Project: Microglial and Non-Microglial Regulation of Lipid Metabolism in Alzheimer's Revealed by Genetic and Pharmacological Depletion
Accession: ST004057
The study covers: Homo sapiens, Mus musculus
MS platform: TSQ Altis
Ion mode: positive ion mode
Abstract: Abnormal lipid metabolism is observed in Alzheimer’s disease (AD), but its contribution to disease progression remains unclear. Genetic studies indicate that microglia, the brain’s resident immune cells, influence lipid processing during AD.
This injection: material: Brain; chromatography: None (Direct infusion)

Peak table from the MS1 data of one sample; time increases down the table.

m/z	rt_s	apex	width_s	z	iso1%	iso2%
977.4	13	3.7e5	8	-	-	-
913.5	13	3.7e5	4	-	-	-
728.8	13	8.1e5	3	-	-	-
908.0	13	6.1e5	4	-	-	-
803.6	13	5.3e5	2	-	-	-
709.2	13	5.0e5	6	-	-	-
692.0	13	4.4e5	5	-	-	-
909.8	13	4.1e5	7	-	-	-
885.5	13	3.9e5	9	-	-	-
573.1	14	9.1e5	7	-	-	-
573.6	14	7.9e5	4	-	-	-
612.9	14	7.6e5	4	-	-	-
589.0	14	6.5e5	3	-	-	-
886.6	14	5.0e5	23	1	87	-
953.0	14	4.9e5	9	-	-	-
580.7	14	3.7e5	4	-	-	-
631.9	14	6.9e5	6	-	-	-
721.9	14	6.3e5	4	-	-	-
822.2	14	5.4e5	15	-	-	-
776.8	14	5.3e5	7	1	71	-
648.8	14	4.8e5	4	-	-	-
583.9	14	4.3e5	10	-	-	-
859.5	14	4.3e5	20	-	-	-
906.8	15	1.1e6	30	-	-	-
903.6	15	8.0e5	4	1	79	-
634.5	15	7.8e5	25	-	-	-
584.7	15	5.4e5	5	-	-	-
779.2	15	5.3e5	5	-	-	-
922.0	15	4.9e5	5	-	-	-
549.9	15	4.9e5	5	-	-	-
996.6	15	4.5e5	8	-	-	-
690.9	15	4.4e5	8	-	-	-
884.7	15	4.3e5	17	-	-	-
994.6	15	4.3e5	10	-	-	-
896.2	15	4.0e5	11	-	-	-
876.0	15	3.7e5	5	-	-	-
889.3	15	3.6e5	10	-	-	-
556.3	15	5.6e5	14	-	-	-
865.4	15	5.5e5	14	-	-	-
853.1	15	4.7e5	3	-	-	-
